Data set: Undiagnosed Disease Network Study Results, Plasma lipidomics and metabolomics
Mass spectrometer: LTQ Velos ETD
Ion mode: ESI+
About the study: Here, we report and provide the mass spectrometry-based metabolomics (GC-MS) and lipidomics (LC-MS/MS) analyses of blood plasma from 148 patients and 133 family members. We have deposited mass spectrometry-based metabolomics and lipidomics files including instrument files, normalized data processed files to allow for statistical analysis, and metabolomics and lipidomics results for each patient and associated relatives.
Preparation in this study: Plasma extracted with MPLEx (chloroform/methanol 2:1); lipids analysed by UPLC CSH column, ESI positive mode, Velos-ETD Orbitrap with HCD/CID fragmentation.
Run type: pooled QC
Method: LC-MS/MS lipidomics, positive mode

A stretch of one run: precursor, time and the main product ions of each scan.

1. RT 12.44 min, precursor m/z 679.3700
strong (>30%): 661.6339 662.5231
medium (5-30%): 221.2280 363.2407 377.2854 389.1724 391.2319 395.3028 421.4034 435.3208 449.3156 465.3466 489.4405 491.4086 493.4157 495.4442 505.3202 533.4653 535.3429 547.4242 549.3306 565.3969 574.4661 577.3702 591.3528 603.5389 605.3559 618.7687 619.5179 621.4778 633.4949 635.4996 643.7073 649.1172 652.6636 660.4996

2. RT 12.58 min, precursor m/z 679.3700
strong (>30%): 549.4608 619.3035 621.4097 661.5080 662.5979
medium (5-30%): 377.3268 405.2895 407.2787 421.2926 423.0979 435.3043 447.3674 451.0655 465.4445 473.2725 477.3337 479.2698 491.2667 493.3575 509.3589 521.2231 533.2968 546.8301 561.3525 565.4595 575.3896 579.3686 591.2874 603.5229 605.4367 617.8304 623.5105 633.5028 635.3885 649.4037 660.4691

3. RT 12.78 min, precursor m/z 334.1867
strong (>30%): 317.2394
medium (5-30%): 97.1036 101.0973 109.1433 111.1337 113.0296 115.0707 121.1466 125.1373 131.1508 141.0429 149.0545 155.1735 157.1153 165.1038 167.1791 171.0959 204.2225 215.1577 229.0744 267.2884 299.2647
weak (<5%): 95.1012 187.1833 189.1991 192.0844 203.1468 225.1344 234.1169 243.1687 247.2897 251.1060 257.2686 271.2704 288.3003 290.2727

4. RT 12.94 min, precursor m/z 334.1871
strong (>30%): 169.1052 316.3061 317.1331
medium (5-30%): 95.1269 97.0715 99.0834 101.0560 109.1051 113.0192 115.1238 123.1077 131.1213 139.1339 141.1231 149.1199 153.1887 157.1319 167.0891 171.0789 187.0606 204.2125 213.1755 215.0389 274.1757 276.1237 292.0119 298.3044 299.2794 306.2917 319.1419
weak (<5%): 155.1690 179.2171 206.1491 218.2053 271.2057 289.1244

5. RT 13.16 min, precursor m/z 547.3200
strong (>30%): 528.4266 529.4475 530.4616
medium (5-30%): 267.2173 271.1003 305.1718 307.2057 311.2738 319.1913 345.2256 361.2388 401.3621 415.1945 417.3474 429.3335 431.3813 443.3282 447.2916 459.3071 470.1970 471.2411 473.3761 485.3347 487.3672 489.4077 501.3925 503.2196 511.9368 538.4343
weak (<5%): 235.2425 289.1818 353.2636 399.3164 403.2518 433.3661 435.2039

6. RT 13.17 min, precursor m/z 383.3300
strong (>30%): 365.2119
medium (5-30%): 123.0515 136.9790 157.1598 163.2097 183.1202 193.1225 195.0829 209.1664 211.1145 223.1140 225.1127 237.1468 239.1981 247.1949 251.2001 253.0675 257.1305 267.0594 269.1069 271.2101 281.1407 295.2419 309.1790 321.2200 323.1218 325.2081 337.3785 347.2065 366.2230
weak (<5%): 95.0751 177.1420 181.1548 197.0892 285.1344 305.2014

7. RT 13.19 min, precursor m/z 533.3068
strong (>30%): 473.2869 515.4403 516.2864 524.9272
medium (5-30%): 255.1625 271.1292 276.9684 319.1877 343.3511 345.2048 377.2989 389.2548 391.3433 403.3206 405.3166 417.2303 419.2861 431.2554 433.3103 445.2386 457.3525 459.3954 475.3831 487.4080 489.4175 491.4580 497.3029 498.2426 514.7131
weak (<5%): 123.0890 227.2141 283.2457 361.2825 371.1770 401.2815 501.4702

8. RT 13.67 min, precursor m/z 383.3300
strong (>30%): 365.2065
medium (5-30%): 123.0235 136.9967 157.1692 163.1910 165.1883 179.1294 209.1430 211.0883 223.1537 225.1385 237.1154 239.1815 247.1997 251.1548 253.2047 267.1767 269.1476 271.2424 285.2806 295.0995 309.1434 323.1415 325.2175 337.3399 347.2126 366.1783
weak (<5%): 135.0984 177.1280 183.1441 193.1289 195.1046 281.2053 305.1900 339.1811 355.3128

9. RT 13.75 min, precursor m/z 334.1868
strong (>30%): 169.1546 316.2432 317.1990
medium (5-30%): 97.1042 99.1233 109.0884 113.1122 115.1440 123.1372 125.1043 127.0856 131.1353 139.1665 141.0635 153.1296 157.1268 167.1107 171.1343 179.2116 193.1667 203.2216 204.2493 215.1649 257.1741 274.2530 292.2639 299.2249
weak (<5%): 143.1804 149.1039 225.1802 264.2209 267.1518 273.2669 288.2439 289.3056 298.2717

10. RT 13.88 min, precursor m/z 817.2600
strong (>30%): 282.9996 496.3717 799.5572
medium (5-30%): 184.1175 497.3537 535.3685 557.4758 573.4214 601.4930 613.4409 687.4913 695.7414 696.6292 697.5503 756.8304 781.5015 798.6412 800.6677
weak (<5%): 387.3386 445.2350 473.2990 478.5251 513.3307 571.2703 627.3251 629.5225 659.3387 671.4472 713.9164 727.5685 729.3071 757.5952 759.4893 773.2499 785.2122 787.8895

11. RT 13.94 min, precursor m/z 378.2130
strong (>30%): 98.9917 115.0354 157.0528 360.3594 361.2601
medium (5-30%): 97.0893 101.0535 111.1185 121.0346 123.0726 134.0531 137.1576 139.1206 141.1349 142.0461 159.1910 171.1664 191.2016 195.2415 205.9005 217.2052 220.2330 231.1219 234.2047 248.1752 275.0760 287.2319 301.3195 315.2978 316.3832 318.2050 333.1182 341.2885 342.2936 343.2349 363.2572

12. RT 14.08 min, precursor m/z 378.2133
strong (>30%): 99.0104 101.1172 115.0262 157.1378 318.0785 360.2743 361.1624
medium (5-30%): 95.0770 97.0537 111.1078 113.0523 123.0148 137.0724 141.1250 142.1703 155.1245 168.9308 171.1869 177.1957 179.1782 195.0657 203.0999 222.1512 231.2003 238.2232 248.0797 264.1508 289.3314 315.2519 319.3716 320.2805 327.2696 332.3184 334.1544 336.2363 343.1480

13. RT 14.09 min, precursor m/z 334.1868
strong (>30%): 316.1650 317.2654
medium (5-30%): 99.1346 109.1017 111.1098 115.0954 123.1583 149.1054 151.1216 157.1278 167.1670 169.2133 187.1325 203.2302 204.2390 215.1831 225.1250 229.1783 257.2902 259.1680 274.1889 288.3041 299.2823
weak (<5%): 141.0709 155.0934 163.1987 178.1781 207.1841 221.1255 246.3122 255.0350 267.2773 276.2969 289.2379 290.7513 306.2860

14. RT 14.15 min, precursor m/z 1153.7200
strong (>30%): 323.3680 565.0432 621.7950 623.6376 681.6106 707.4507 747.9086 753.6736 761.8581 774.3055 786.0315 834.1593 835.9207 851.6958 862.8846 879.7147 887.9931 902.7257 957.9740 962.3669 992.7896 995.7175 1007.9266 1023.8378 1043.6470 1050.0530 1065.8430 1073.6250 1093.9998 1095.6338 1102.5422 1109.9448 1118.0365 1118.9650 1135.5947 1136.6423

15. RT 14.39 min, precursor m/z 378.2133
strong (>30%): 97.1064 99.1037 113.0268 114.9914 123.0886 157.0734 248.2351 318.0691 343.2775 360.2951 361.1898
medium (5-30%): 85.0442 95.1205 101.1371 109.0426 111.1357 131.0443 137.1028 141.0249 155.1789 165.0609 169.1894 171.1933 195.1738 289.2353 290.2585 301.1475 315.2743 316.2903 320.1486 332.1996 334.0418 342.3548 359.3716 369.2283 369.9022

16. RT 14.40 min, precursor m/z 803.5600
strong (>30%): 219.1749 220.1781
medium (5-30%): 184.0734 221.1818
weak (<5%): 90.1201 103.1246 128.9005 162.1409 274.3048 287.1998 294.3648 294.9571 311.7643 336.8678 340.1414 479.4071 615.9636 700.6672 729.1997 733.3564 751.7902

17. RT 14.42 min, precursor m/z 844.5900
strong (>30%): 520.5336 626.3409 664.5222 714.4860 724.6072 785.7272 809.6755 826.6058
medium (5-30%): 279.1804 353.1412 355.1301 426.3601 453.3826 455.3453 483.3974 502.7049 600.6535 619.3840 654.5485 663.5917 686.4970 712.3855 713.3586 720.7078 756.5136 759.4736 763.3003 764.6562 770.4729 782.6931 783.8552 784.8208 786.5686 808.7595 814.1027 827.7825

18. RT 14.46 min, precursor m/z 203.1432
strong (>30%): 142.1495 143.1236 161.0781 161.9764 175.1644 185.2236
medium (5-30%): 57.0224 107.0742 119.1349 121.1044 129.0089 133.1358 147.1186 149.1648 157.1668 159.1459 175.8889
weak (<5%): 81.0020 90.9443 101.1303 105.1015 123.0245 124.1195 134.0040 169.1753 170.1346 174.1967 179.0399

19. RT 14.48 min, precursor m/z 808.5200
strong (>30%): 370.1753 371.1782 589.3467 808.5174
medium (5-30%): 152.0073 219.1753 220.1786 241.1574 242.1607 588.3431 590.3492
weak (<5%): 153.0114 372.1807 807.0006

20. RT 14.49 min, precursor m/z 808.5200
strong (>30%): 370.2259 371.1967 588.4666 589.3682
medium (5-30%): 241.2376 590.3008
weak (<5%): 242.2371 372.2726

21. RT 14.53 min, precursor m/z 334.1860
strong (>30%): 316.1682 317.1072
medium (5-30%): 99.0954 101.0564 109.0776 111.1279 113.0304 115.0645 125.0682 131.0437 141.1459 149.1288 155.0544 157.1578 167.0444 169.0542 171.1220 187.0938 204.1651 215.1068 241.1091 257.2321 274.2681 288.2500 290.2680 292.2837 299.1876
weak (<5%): 137.0565 165.1981 201.0408 208.1852 217.9298 227.1209 243.2064 267.2323 271.2569

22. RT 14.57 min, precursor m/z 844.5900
strong (>30%): 184.1193 383.2113 614.3520 698.4504 724.4730 784.5844 786.5789 826.5980 827.5925
medium (5-30%): 264.3029 304.2487 353.2185 408.2966 426.3716 427.4317 503.3313 515.3396 524.4373 567.4448 568.5175 597.4936 601.4199 641.8425 668.2246 702.4612 714.5459 740.5046 758.7599 759.5704 770.4521 787.6130 800.2746 801.2672 808.9954 809.7067 812.6500

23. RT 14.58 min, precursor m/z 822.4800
strong (>30%): 604.3780
medium (5-30%): 183.9310 386.2661 518.4009 550.5664 692.5917 762.7490 763.7316 766.6929 804.6528 805.7459 813.4208
weak (<5%): 380.3737 424.2636 488.4659 517.2769 523.7306 549.5724 577.3983 615.5012 634.6276 639.5695 652.6375 660.7237 694.4301 735.6644 736.9774 737.6808 745.6764 748.6920 761.7646 764.6472 778.4797 787.4107 794.7498 803.5480

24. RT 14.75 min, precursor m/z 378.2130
strong (>30%): 99.0699 101.0288 115.1469 157.0813 360.2563 361.1324
medium (5-30%): 95.1024 96.1281 97.0589 113.1384 123.0170 125.1277 131.1254 139.1223 140.0599 140.9861 142.0532 143.0563 159.1360 179.1237 191.1790 195.1759 197.2055 248.1904 261.1703 290.3482 293.2806 301.2427 317.1787 318.1817 320.2794 332.3887 336.1671 342.3517 343.2375 359.3655

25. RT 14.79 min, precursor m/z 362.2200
strong (>30%): 344.3761 345.2523
medium (5-30%): 99.0986 101.1043 111.0284 113.0246 115.1008 123.1610 132.0880 133.1389 141.1615 156.9984 171.1525 181.1229 230.2691 232.1182 243.1903 302.1317 304.3738 327.2150 343.3903
weak (<5%): 109.1221 137.1719 175.1077 215.1775 229.2190 231.2442 260.2674 271.1494 274.2870 285.0775 295.1135 299.1669 316.0364 320.2994 347.2314

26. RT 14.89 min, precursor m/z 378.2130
strong (>30%): 97.1317 99.0350 113.1493 141.1332 157.0669 248.1497 343.1578 360.2439 361.1381
medium (5-30%): 84.9869 101.0497 111.0571 115.0427 116.9819 123.1322 124.9598 131.1232 132.9536 137.1835 139.1266 155.1686 159.1572 169.0995 171.0909 196.1356 231.1267 247.0923 289.2726 290.1602 318.1295 320.1669 332.2890 333.2774 334.3290 336.3728 359.3358

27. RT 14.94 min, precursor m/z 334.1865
strong (>30%): 316.1853 317.1616
medium (5-30%): 97.0762 101.1174 109.1026 111.0753 113.1375 115.1177 131.0671 141.1708 143.1731 149.1649 155.1203 157.1179 159.1715 167.0893 169.1648 181.1480 213.1696 215.2546 241.2356 243.1470 267.2193 271.1994 274.2997 299.1940 320.2221
weak (<5%): 139.0883 183.1889 189.0860 222.2147 246.2531 259.3162 288.2713 289.2053 292.1734

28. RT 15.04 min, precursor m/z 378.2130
strong (>30%): 157.1790 360.1458 361.1438
medium (5-30%): 85.0806 95.1157 97.1345 101.0374 109.0755 111.1505 113.1253 115.1090 121.1637 123.1150 137.0925 141.0678 165.1498 169.1087 171.1554 181.2103 195.1170 202.9001 231.0580 248.0974 272.2261 275.1839 289.2160 290.2897 311.1149 315.2477 318.2701 319.2416 320.3237 332.3665 342.2483 343.2475 369.2264

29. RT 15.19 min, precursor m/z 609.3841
strong (>30%): 590.5807 591.4636 592.5042
medium (5-30%): 184.0670 279.1337 283.1955 291.0427 309.2677 323.2426 339.1109 349.2556 365.2646 377.2796 379.2441 381.2803 393.2349 395.2023 405.3327 409.3293 419.3129 421.2694 451.2910 463.2463 471.4112 475.3387 477.4359 479.3864 495.3114 521.3065 535.4446 548.6583 549.3875 551.4488 565.5876 573.4500 600.8746

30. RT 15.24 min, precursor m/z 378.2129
strong (>30%): 97.0967 99.0857 111.0486 113.1010 115.1351 141.1788 157.1286 248.2664 343.2709 360.3268 361.2691
medium (5-30%): 93.1302 123.1202 125.0855 137.1462 139.1225 142.0968 153.0999 155.1752 171.1771 181.1406 183.0570 195.2338 204.9934 234.2147 266.2277 290.3203 293.2012 315.2465 318.1116 320.3654 332.3880 334.3161 336.2667 342.2877 359.4431

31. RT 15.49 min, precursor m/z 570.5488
strong (>30%): 225.2208 272.2865 553.4397
medium (5-30%): 123.0761 135.1004 149.0843 254.3004 311.3260 328.3209 371.2485 496.5547 535.2889 552.6589
weak (<5%): 121.1430 125.0693 137.0576 151.1580 153.0694 158.1703 163.1320 172.2095 215.1470 223.1475 283.2563 327.2987 440.3774 495.3950 512.3275 514.6261 561.7973

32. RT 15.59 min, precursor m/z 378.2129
strong (>30%): 97.0824 99.0460 360.3236 361.2176
medium (5-30%): 85.0949 95.1060 101.1064 109.0992 111.1115 113.1246 115.1506 123.1438 127.1568 129.0392 133.1044 137.1191 139.0039 141.0302 142.1373 155.0552 157.1358 171.1771 195.0687 196.1871 231.0901 248.2385 287.0320 289.3212 318.0220 320.2439 331.2335 336.3927 342.3426 343.2689 359.2461 369.4242

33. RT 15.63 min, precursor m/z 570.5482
strong (>30%): 225.1904 272.3068
medium (5-30%): 135.0750 254.2513 271.3179 328.3530 496.5270 553.4613
weak (<5%): 123.0965 137.1086 149.1198 151.1309 153.1536 158.1824 311.3588 514.4543 535.3536 552.5485

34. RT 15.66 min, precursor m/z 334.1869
strong (>30%): 97.0840 171.1632 316.2205 317.1401
medium (5-30%): 99.0322 111.0502 113.0535 115.0547 127.1458 131.0493 141.1555 149.0997 153.0676 157.0549 167.1062 169.1035 187.2116 189.2354 191.0120 203.2562 204.2471 215.1805 243.0834 257.1922 274.2681 298.2167 299.1978 306.2271
weak (<5%): 137.0729 176.1793 179.1569 195.1742 227.2438 247.2023 283.2066 315.2178

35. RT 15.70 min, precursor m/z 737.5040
strong (>30%): 184.0449 607.2364 677.5916 719.4022
medium (5-30%): 227.1844 255.2563 307.2411 393.2744 407.1397 433.1853 435.3577 451.2899 477.3445 493.3487 523.2703 533.4614 535.3121 537.2936 547.3209 549.4003 565.2605 577.4391 596.5523 633.4103 637.5067 648.5992 649.3679 663.2830 676.7779 678.4400 679.6009 691.5169 693.3755 701.5087 707.3237 720.4844

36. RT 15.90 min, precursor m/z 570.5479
strong (>30%): 272.2884 570.5464
medium (5-30%): 225.1637 254.2908
weak (<5%): 121.1450 123.1251 135.0432 149.0974 151.0746 153.1283 163.1790 172.2223 207.2445 253.3021 271.2853 283.3280 328.3214 496.5407 514.3472 552.4246 553.3979

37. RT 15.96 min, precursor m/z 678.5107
strong (>30%): 184.0404
medium (5-30%): 185.0142 661.5048
weak (<5%): 186.0338 623.4401 660.8239

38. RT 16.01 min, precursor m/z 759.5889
strong (>30%): 281.1063 282.1216 504.2343 629.4015 699.5964 700.4944 701.5945 729.7589 741.5648 742.5463
medium (5-30%): 184.0814 283.0330 299.0227 300.0584 313.0952 341.0520 356.2183 429.1689 430.1313 431.1817 457.3456 503.2766 505.1254 571.4639 572.6252 573.5923 574.6707 615.4619 621.6434 635.5832 639.4370 683.2979 715.7136 723.4415 724.6022 730.9540

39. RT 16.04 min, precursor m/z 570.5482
strong (>30%): 225.2322 272.3302
medium (5-30%): 135.1254 254.3064 328.3576 553.5173
weak (<5%): 121.1056 123.1272 125.0651 151.1747 153.1227 158.1781 207.2297 514.5660

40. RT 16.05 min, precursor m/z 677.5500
strong (>30%): 184.0947 185.0338
medium (5-30%): 186.0383 659.6320
weak (<5%): 658.6777
